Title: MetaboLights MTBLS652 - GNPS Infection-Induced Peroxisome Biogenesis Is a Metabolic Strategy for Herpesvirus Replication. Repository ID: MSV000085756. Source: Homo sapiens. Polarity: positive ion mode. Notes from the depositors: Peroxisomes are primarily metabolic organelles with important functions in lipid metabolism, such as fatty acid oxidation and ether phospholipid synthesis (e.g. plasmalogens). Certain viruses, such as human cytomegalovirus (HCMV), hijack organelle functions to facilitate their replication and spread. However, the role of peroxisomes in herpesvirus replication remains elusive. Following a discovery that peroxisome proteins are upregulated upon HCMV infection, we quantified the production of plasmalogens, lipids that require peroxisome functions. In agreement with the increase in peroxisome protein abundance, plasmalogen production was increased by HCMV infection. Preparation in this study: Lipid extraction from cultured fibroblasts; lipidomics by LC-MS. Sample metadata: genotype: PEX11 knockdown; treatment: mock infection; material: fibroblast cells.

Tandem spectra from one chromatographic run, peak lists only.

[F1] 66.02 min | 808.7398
791.3882 | 20%
790.6300 | 24%
774.7222 | 7%
710.5735 | 9%
687.6521 | 7%
577.3361 | 30%
568.7166 | 8%
563.3287 | 38%
549.2054 | 100%
537.3328 | 92%
535.2959 | 86%
524.1971 | 11%
521.2852 | 40%
509.2785 | 87%

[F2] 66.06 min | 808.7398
791.0483 | 32%
762.1656 | 5%
737.5449 | 5%
586.7359 | 7%
577.3765 | 33%
563.2610 | 39%
549.1981 | 53%
546.3428 | 11%
542.4106 | 6%
537.2532 | 100%
535.2813 | 73%
523.5747 | 9%
521.3037 | 35%
509.3912 | 87%

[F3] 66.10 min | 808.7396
790.8403 | 35%
790.3348 | 7%
577.5296 | 32%
563.3176 | 58%
561.9791 | 7%
549.2719 | 94%
546.2384 | 16%
537.2453 | 100%
535.6473 | 20%
535.1409 | 81%
523.2435 | 6%
521.2899 | 35%
509.2560 | 100%
506.9724 | 9%

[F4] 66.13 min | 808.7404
791.1927 | 13%
790.4904 | 12%
784.7867 | 6%
774.5755 | 9%
772.3997 | 7%
723.8311 | 6%
577.3742 | 55%
563.2769 | 62%
562.0630 | 8%
549.2641 | 73%
537.3110 | 100%
535.2203 | 65%
521.3665 | 46%
509.2602 | 64%

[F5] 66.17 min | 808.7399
791.5692 | 9%
790.8447 | 16%
765.2378 | 9%
749.0173 | 8%
577.3577 | 17%
565.4803 | 15%
563.3214 | 32%
549.4036 | 38%
546.1025 | 14%
537.2495 | 100%
535.3431 | 63%
523.4109 | 11%
521.3216 | 30%
509.3254 | 55%

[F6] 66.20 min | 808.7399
791.0758 | 14%
773.0009 | 5%
772.4556 | 5%
761.4109 | 5%
727.7899 | 4%
577.1899 | 15%
565.3945 | 11%
563.2681 | 21%
549.2766 | 40%
537.2385 | 100%
535.2386 | 57%
523.3535 | 14%
521.2446 | 30%
509.2919 | 36%

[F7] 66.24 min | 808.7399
791.3427 | 10%
789.9372 | 9%
591.6196 | 7%
591.0017 | 9%
577.2627 | 19%
565.3577 | 35%
563.2664 | 62%
551.5588 | 10%
549.3563 | 80%
537.4011 | 100%
536.8752 | 16%
535.3342 | 64%
521.2133 | 50%
509.2546 | 51%

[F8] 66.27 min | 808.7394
791.4438 | 27%
790.3221 | 19%
772.8292 | 10%
761.9871 | 4%
577.1831 | 12%
565.1861 | 16%
563.3681 | 20%
549.2453 | 34%
537.2419 | 100%
535.1869 | 36%
525.2841 | 5%
523.0609 | 14%
521.2695 | 18%
509.3468 | 31%

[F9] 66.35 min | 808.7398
791.5244 | 8%
790.8192 | 8%
790.1071 | 16%
787.9689 | 9%
577.3087 | 12%
563.3814 | 29%
549.3174 | 38%
546.0493 | 8%
537.2675 | 100%
535.3171 | 43%
523.9674 | 7%
523.2482 | 13%
521.1697 | 23%
509.1802 | 28%

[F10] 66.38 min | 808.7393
791.2778 | 12%
790.4880 | 18%
787.4119 | 9%
761.9863 | 11%
689.0406 | 11%
565.4167 | 23%
563.3448 | 27%
549.2511 | 25%
546.1431 | 13%
537.2484 | 100%
535.3879 | 39%
524.2644 | 10%
521.2169 | 41%
509.2270 | 16%

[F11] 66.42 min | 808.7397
790.3838 | 25%
787.9012 | 11%
771.9529 | 12%
762.2097 | 8%
577.4126 | 15%
565.3248 | 15%
563.3430 | 37%
551.7171 | 11%
549.8914 | 10%
549.1281 | 43%
537.3601 | 100%
535.2676 | 70%
521.2297 | 9%
509.5410 | 10%

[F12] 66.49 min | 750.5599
732.0857 | 26%
729.7312 | 11%
705.0167 | 24%
703.8669 | 100%
651.3695 | 15%
632.8890 | 36%
630.1144 | 12%
602.5475 | 12%
596.8459 | 22%
584.1797 | 59%
563.2350 | 11%
562.1660 | 14%
522.2805 | 12%
403.7264 | 27%

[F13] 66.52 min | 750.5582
732.8469 | 14%
704.9988 | 15%
703.9005 | 100%
692.1149 | 8%
687.7735 | 19%
687.0278 | 8%
651.3346 | 21%
643.9586 | 9%
621.5360 | 11%
568.0286 | 11%
529.2020 | 14%
524.4143 | 15%
523.6334 | 11%
390.3656 | 14%

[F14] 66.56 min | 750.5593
734.7979 | 14%
733.0942 | 31%
732.4517 | 41%
731.8665 | 16%
711.3239 | 27%
707.2569 | 34%
705.2911 | 10%
703.8097 | 100%
687.2018 | 11%
669.7276 | 34%
637.1367 | 17%
584.2495 | 91%
564.4703 | 18%
555.7131 | 19%

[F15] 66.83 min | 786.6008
768.0869 | 7%
743.6952 | 8%
739.9658 | 8%
722.6326 | 6%
700.3696 | 4%
688.0339 | 100%
650.5421 | 7%
607.0446 | 5%
596.3830 | 6%
584.3017 | 7%
547.8014 | 8%
524.0486 | 10%
475.4117 | 14%
307.0428 | 5%

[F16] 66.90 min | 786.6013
769.3725 | 21%
765.5834 | 8%
743.1667 | 7%
742.5260 | 16%
739.6667 | 8%
718.8334 | 7%
716.3334 | 7%
714.3664 | 12%
689.0247 | 45%
687.7772 | 100%
619.1192 | 22%
522.5479 | 12%
458.1105 | 17%
321.2017 | 13%

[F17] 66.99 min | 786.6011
768.4125 | 13%
741.8677 | 6%
740.5059 | 20%
739.8317 | 19%
720.4489 | 8%
688.0020 | 100%
682.2209 | 8%
672.3366 | 6%
670.6131 | 8%
653.7918 | 7%
652.4615 | 5%
651.1158 | 5%
584.0439 | 7%
451.8752 | 6%

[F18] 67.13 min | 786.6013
752.3366 | 19%
751.0000 | 7%
744.4167 | 5%
741.3138 | 42%
739.9797 | 100%
722.8961 | 22%
698.3690 | 12%
697.1217 | 14%
687.9216 | 57%
618.7878 | 10%
584.1776 | 22%
568.2070 | 13%
546.3173 | 25%
499.2136 | 14%

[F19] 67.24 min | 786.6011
769.1484 | 6%
768.4890 | 19%
764.6395 | 8%
762.7879 | 9%
741.8776 | 7%
739.8831 | 8%
722.7500 | 6%
698.1216 | 6%
687.9919 | 100%
682.0000 | 4%
650.7411 | 12%
524.0495 | 7%
484.1235 | 8%
398.4526 | 16%

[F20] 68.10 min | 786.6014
776.5394 | 12%
768.8019 | 45%
767.7643 | 20%
744.2496 | 36%
739.8684 | 63%
718.9167 | 8%
702.0489 | 20%
687.9636 | 100%
644.0953 | 21%
618.9501 | 15%
615.1157 | 15%
504.4167 | 8%
392.2121 | 14%
377.2909 | 10%

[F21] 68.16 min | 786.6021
740.5390 | 12%
740.0220 | 62%
739.2078 | 15%
733.2924 | 11%
711.4465 | 38%
698.5846 | 24%
692.9172 | 38%
687.8885 | 100%
674.5834 | 8%
668.6216 | 10%
644.5004 | 34%
583.7094 | 25%
570.1315 | 17%
524.1623 | 29%

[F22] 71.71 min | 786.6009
769.2773 | 22%
765.6129 | 13%
743.8836 | 10%
739.5689 | 18%
729.0765 | 21%
724.8766 | 11%
723.6046 | 14%
698.9559 | 11%
687.8966 | 100%
669.2920 | 12%
622.7115 | 12%
540.3743 | 11%
504.0451 | 15%
374.7000 | 11%

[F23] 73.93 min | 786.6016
777.9454 | 21%
768.8669 | 21%
739.8477 | 100%
726.9599 | 10%
709.6667 | 7%
697.7130 | 11%
696.1790 | 31%
688.2582 | 89%
687.6667 | 6%
585.6921 | 13%
515.4550 | 16%
474.8679 | 27%
366.8333 | 6%
262.9167 | 7%

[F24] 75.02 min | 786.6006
773.9452 | 19%
769.5870 | 23%
765.6667 | 8%
749.9547 | 10%
708.2335 | 27%
700.7836 | 10%
688.9395 | 18%
687.9168 | 100%
626.5834 | 7%
598.7933 | 10%
584.3435 | 32%
564.6583 | 26%
521.1218 | 13%
513.5497 | 20%
